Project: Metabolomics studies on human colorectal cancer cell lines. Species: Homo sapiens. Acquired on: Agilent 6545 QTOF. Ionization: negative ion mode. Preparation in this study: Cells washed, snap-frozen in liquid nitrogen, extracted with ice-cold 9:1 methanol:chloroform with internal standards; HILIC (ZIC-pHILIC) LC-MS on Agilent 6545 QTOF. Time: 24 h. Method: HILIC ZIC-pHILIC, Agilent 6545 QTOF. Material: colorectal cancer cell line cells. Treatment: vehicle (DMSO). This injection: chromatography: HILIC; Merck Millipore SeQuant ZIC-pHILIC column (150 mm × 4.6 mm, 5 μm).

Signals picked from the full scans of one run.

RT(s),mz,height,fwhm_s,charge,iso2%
580,84.952,2.0e3,16,-,-
581,250.979,2.8e3,9,-,-
581,166.070,2.4e3,135,-,-
582,82.966,2.8e3,19,-,-
582,82.955,5.5e3,18,-,-
583,394.997,4.5e3,55,-,-
583,1007.001,2.3e3,268,-,-
584,138.018,2.0e3,6,-,-
584,120.053,4.2e3,9,-,-
584,344.063,2.9e3,5,-,-
584,297.173,2.4e3,36,-,-
585,157.050,2.1e3,69,-,-
586,139.999,2.8e3,26,-,-
586,138.001,2.2e3,19,-,-
588,693.971,2.0e3,312,-,-
588,344.999,4.0e3,120,-,-
590,339.221,2.5e3,31,-,-
590,134.047,2.1e3,11,-,-
591,444.996,3.2e3,6,-,-
591,436.111,2.8e3,5,-,-
591,165.002,2.2e3,11,-,-
591,418.099,3.7e3,5,-,-
591,336.899,2.2e3,23,-,-
591,498.978,2.1e3,6,-,-
593,494.993,2.9e3,8,-,-
593,191.018,1.9e3,10,-,-
594,98.956,2.0e3,53,-,-
595,353.101,2.5e3,16,-,-
596,560.898,6.5e3,4,-,-
597,130.064,7.1e3,29,-,-
597,544.991,2.5e3,8,-,-
598,191.014,2.0e3,5,-,-
599,257.924,2.2e3,16,-,-
599,234.956,2.0e3,11,-,-
599,247.450,3.1e3,5,-,-
599,250.976,2.2e3,54,-,-
600,168.016,5.1e3,26,-,-
601,79.958,5.3e3,31,-,-
603,79.969,3.6e3,24,-,-
604,167.021,6.6e3,30,-,-
604,298.913,2.7e3,215,-,-
604,331.001,2.4e3,47,-,-
605,538.958,1.9e3,14,-,-
605,190.072,4.5e3,26,-,-
605,190.088,2.7e3,22,-,-
606,120.053,5.4e3,23,-,-
606,416.112,3.8e3,22,-,-
606,227.092,3.5e3,22,-,-
606,344.062,2.3e3,57,-,-
607,250.981,2.3e3,16,-,-
608,344.041,4.3e3,73,-,-
608,167.037,3.6e3,14,-,-
608,471.966,2.6e3,9,-,-
608,95.993,2.0e3,5,-,-
609,344.999,3.9e3,41,-,-
609,233.039,2.5e3,18,-,-
609,353.101,2.3e3,20,-,-
609,92.025,2.1e3,18,-,-
610,223.170,2.4e3,41,-,-
610,411.089,2.1e3,65,-,-
611,181.066,4.7e3,28,-,-
611,255.252,1.9e3,72,-,-
612,418.099,3.7e3,15,-,-
613,139.014,2.1e3,7,-,-
613,138.000,2.0e3,15,-,-
614,339.221,2.2e3,24,-,-
614,603.986,3.0e3,7,-,-
616,281.003,4.1e3,206,-,-
616,293.196,2.3e3,57,-,-
616,196.029,5.6e3,27,-,-
617,196.045,3.1e3,32,-,-
617,295.002,2.4e3,13,-,-
618,594.990,2.1e3,16,-,-
619,138.000,2.0e3,5,-,-
620,173.093,2.3e3,40,-,-
620,560.900,6.3e3,60,-,-
622,416.112,3.5e3,9,-,-
622,147.066,2.3e3,35,-,-
622,112.028,2.3e3,99,-,-
623,138.019,2.0e3,39,-,-
624,283.284,2.3e3,62,-,-
624,373.089,2.0e3,5,-,-
624,344.045,3.6e3,5,-,-
628,352.098,9.3e3,4,-,-
628,436.110,3.1e3,28,-,-
628,171.013,2.6e3,87,-,-
629,138.001,2.0e3,3,-,-
630,471.967,2.4e3,18,-,-
630,339.222,2.0e3,7,-,-
631,435.106,9.3e3,11,-,-
632,189.033,3.0e3,32,-,-
632,353.101,2.2e3,9,-,-
632,98.956,2.0e3,16,-,-
632,418.099,3.6e3,5,-,-
634,247.456,2.8e3,9,-,-
635,444.996,3.4e3,12,-,-
635,603.987,2.5e3,6,-,-
636,352.098,9.3e3,7,-,-
636,373.087,2.7e3,8,-,-
637,169.098,2.9e3,57,-,-
638,138.019,2.4e3,7,-,-
638,139.014,2.1e3,15,-,-
638,138.000,2.0e3,5,-,-
638,92.026,2.0e3,20,-,-
639,339.222,2.3e3,21,-,-
639,233.039,2.3e3,46,-,-
639,312.172,2.2e3,69,-,-
640,191.016,2.3e3,20,-,-
640,297.173,1.9e3,27,-,-
641,394.998,4.4e3,66,-,-
641,326.031,3.2e3,168,-,-
642,139.999,2.1e3,32,-,-
643,138.001,2.9e3,10,-,-
643,116.048,2.7e3,26,-,-
644,98.025,3.1e3,27,-,-
645,111.018,2.5e3,32,-,-
645,411.089,2.1e3,46,-,-
646,74.025,3.8e3,24,-,-
647,436.111,2.4e3,16,-,-
647,373.082,2.6e3,80,-,-
649,120.053,5.5e3,11,-,-
649,116.035,5.1e3,28,-,-
651,161.064,3.7e3,19,-,-
651,204.913,3.0e3,24,-,-
651,344.097,2.7e3,24,-,-
651,331.001,2.5e3,21,-,-
651,342.029,2.5e3,4,-,-
651,161.080,2.4e3,16,-,-
652,81.046,2.7e3,50,-,-
654,351.154,5.2e3,7,1,-
654,352.133,3.0e3,9,-,-
654,247.456,3.0e3,6,-,-
654,494.994,2.7e3,7,-,-
655,338.036,7.9e3,28,-,-
655,352.097,6.4e3,9,-,-
655,344.999,3.6e3,36,-,-
655,189.039,2.3e3,6,-,-
655,203.104,2.1e3,34,-,-
656,288.986,4.0e3,30,-,-
656,199.037,2.1e3,21,-,-
656,92.026,2.0e3,32,-,-
657,221.013,3.6e3,7,-,-
657,250.975,2.0e3,7,-,-
657,204.064,4.0e3,25,-,-
657,189.041,2.1e3,5,-,-
658,115.021,5.2e3,18,-,-
658,115.035,2.6e3,20,-,-
658,261.098,2.1e3,18,-,-
659,186.062,6.9e3,14,-,-
659,188.042,6.7e3,26,-,-
659,114.024,2.3e3,20,-,-
660,326.035,2.5e3,7,-,-
660,147.045,6.4e3,24,-,-
660,338.058,3.9e3,28,-,-
660,192.998,3.6e3,24,-,-
660,270.995,3.0e3,27,-,-
661,270.975,5.5e3,28,-,-
661,135.031,4.7e3,20,-,-
661,87.008,2.3e3,17,-,-
662,135.046,2.7e3,16,-,-
663,171.013,2.6e3,38,-,-
663,191.018,2.2e3,46,-,-
663,204.081,2.2e3,20,-,-
663,353.101,2.1e3,21,-,-
664,147.060,3.1e3,27,-,-
664,295.003,2.3e3,13,-,-
664,373.086,2.2e3,8,-,-
664,84.009,2.0e3,53,-,-
665,416.112,3.1e3,21,-,-
665,223.039,2.5e3,20,-,-
666,146.045,9.4e3,23,-,-
666,331.001,2.6e3,55,-,-
667,435.106,6.7e3,11,-,-
667,562.899,3.3e3,6,-,-
668,189.076,3.6e3,26,-,-
668,372.098,2.7e3,85,-,-
668,223.170,2.4e3,45,-,-
669,352.098,7.1e3,5,-,-
669,146.061,4.7e3,16,-,-
670,255.233,3.2e3,132,-,-
670,283.284,2.1e3,48,-,-
670,138.000,2.7e3,11,-,-
670,189.032,2.2e3,5,-,-
671,342.025,3.1e3,40,-,-
671,544.992,2.1e3,3,-,-
673,96.978,3.2e3,79,-,-
673,189.039,2.4e3,11,-,-
674,189.094,2.0e3,23,-,-
676,603.987,2.4e3,12,-,-
677,189.034,2.0e3,5,-,-
680,320.895,2.3e3,151,-,-
681,352.098,5.8e3,9,-,-
682,313.931,3.3e3,32,-,-
682,560.901,6.2e3,4,-,-
684,418.099,2.9e3,6,-,-
685,146.966,9.0e3,28,-,-
685,146.980,4.8e3,28,-,-
685,235.037,2.9e3,15,-,-
686,79.958,3.0e3,28,-,-
687,235.972,3.0e3,23,-,-
